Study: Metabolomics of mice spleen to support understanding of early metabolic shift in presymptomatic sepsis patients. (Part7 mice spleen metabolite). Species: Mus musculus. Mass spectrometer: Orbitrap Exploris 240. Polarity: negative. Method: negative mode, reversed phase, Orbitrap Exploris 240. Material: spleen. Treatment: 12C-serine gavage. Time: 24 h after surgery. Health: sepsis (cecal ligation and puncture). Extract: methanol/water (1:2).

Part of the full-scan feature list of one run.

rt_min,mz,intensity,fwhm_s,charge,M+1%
4.64,345.942,5.6e4,3,-,-
4.65,102.949,3.1e5,12,-,-
4.65,429.986,6.1e4,3,-,-
4.66,344.031,1.8e5,3,-,-
4.66,345.039,1.1e5,3,-,-
4.66,334.003,9.9e4,3,-,-
4.66,369.979,8.9e4,3,-,-
4.66,436.093,8.3e4,3,-,-
4.66,406.093,6.0e4,2,-,-
4.66,201.124,5.5e4,3,-,-
4.66,371.976,5.4e4,2,-,-
4.67,259.094,4.2e5,3,-,-
4.67,757.915,2.7e5,3,2,82
4.67,302.136,2.4e5,3,-,-
4.67,162.023,8.1e4,3,-,-
4.67,371.241,7.3e4,3,-,-
4.67,780.917,6.6e4,3,-,-
4.67,260.940,6.5e4,3,-,-
4.67,250.911,5.8e4,3,-,-
4.68,403.068,3.9e5,3,-,-
4.68,393.040,2.8e5,3,-,-
4.68,383.011,1.7e5,3,-,-
4.68,372.139,1.6e5,3,-,-
4.68,358.071,9.8e4,2,-,-
4.68,395.036,9.3e4,3,-,-
4.68,286.888,6.9e4,3,-,-
4.68,307.969,5.5e4,5,-,-
4.69,315.167,1.8e5,3,-,-
4.69,332.146,1.4e5,3,-,-
4.69,596.295,1.2e5,2,-,-
4.71,419.990,3.4e5,3,-,-
4.71,263.071,2.9e5,3,-,-
4.71,245.060,2.7e5,3,-,-
4.71,464.988,2.6e5,3,-,-
4.71,404.205,1.6e5,3,1,16
4.71,337.129,1.4e5,3,-,-
4.71,415.145,1.4e5,3,-,-
4.71,444.930,1.4e5,3,-,-
4.71,454.959,1.3e5,3,-,-
4.71,564.135,9.2e4,3,-,-
4.71,301.152,7.9e4,4,-,-
4.72,102.949,3.4e5,6,-,-
4.72,816.436,1.7e5,3,-,-
4.72,304.151,1.6e5,3,-,-
4.72,850.946,1.4e5,3,2,116
4.72,247.963,1.1e5,4,-,-
4.72,237.934,1.0e5,3,-,-
4.72,249.934,5.8e4,3,-,-
4.73,201.088,3.9e5,3,-,-
4.73,161.045,3.4e5,3,-,-
4.73,213.124,1.5e5,3,-,-
4.73,403.105,9.3e4,3,-,-
4.73,99.045,5.3e4,3,-,-
4.73,331.162,5.3e4,3,-,-
4.74,435.221,3.1e5,3,-,-
4.74,437.089,3.0e5,4,1,20
4.74,418.231,2.5e5,3,-,-
4.74,372.225,2.4e5,3,-,-
4.74,340.199,1.7e5,3,-,-
4.74,261.109,1.4e5,3,-,-
4.74,217.083,9.5e4,3,-,-
4.74,417.031,6.8e4,3,-,-
4.74,192.034,5.9e4,3,-,-
4.75,381.139,2.8e5,3,-,-
4.75,345.128,2.7e5,3,-,-
4.75,235.120,2.6e5,2,-,-
4.75,331.060,2.2e5,3,-,-
4.75,330.052,2.1e5,3,-,-
4.75,321.031,2.1e5,3,-,-
4.75,348.008,1.9e5,3,-,-
4.75,267.146,1.9e5,3,-,-
4.75,303.123,1.8e5,3,-,-
4.75,475.205,1.7e5,3,-,-
4.75,392.092,1.6e5,3,1,20
4.75,427.060,1.5e5,3,1,26
4.75,333.060,1.2e5,3,-,-
4.75,320.023,1.2e5,3,-,-
4.75,337.980,1.2e5,3,1,18
4.75,347.104,1.1e5,3,-,-
4.75,157.872,1.1e5,24,-,-
4.75,257.131,9.7e4,3,-,-
4.75,374.062,9.1e4,3,-,-
4.75,316.151,8.1e4,4,-,-
4.75,359.994,6.4e4,5,-,-
4.75,389.035,5.9e4,3,-,-
4.75,379.006,5.4e4,3,-,-
4.75,360.154,5.3e4,3,-,-
4.76,603.337,1.9e5,3,1,36
4.77,497.177,1.8e5,2,1,18
4.77,155.874,1.6e5,24,-,-
4.77,128.878,1.3e5,21,-,-
4.77,346.056,1.2e5,2,-,-
4.77,248.887,7.7e4,14,-,-
4.77,524.196,5.5e4,3,-,-
4.78,349.970,1.0e5,3,-,-
4.78,288.157,6.0e4,3,-,-
4.78,485.237,5.5e4,3,-,-
4.79,301.131,3.5e5,3,1,25
4.79,251.053,1.8e5,3,-,-
4.79,274.141,1.4e5,3,1,14
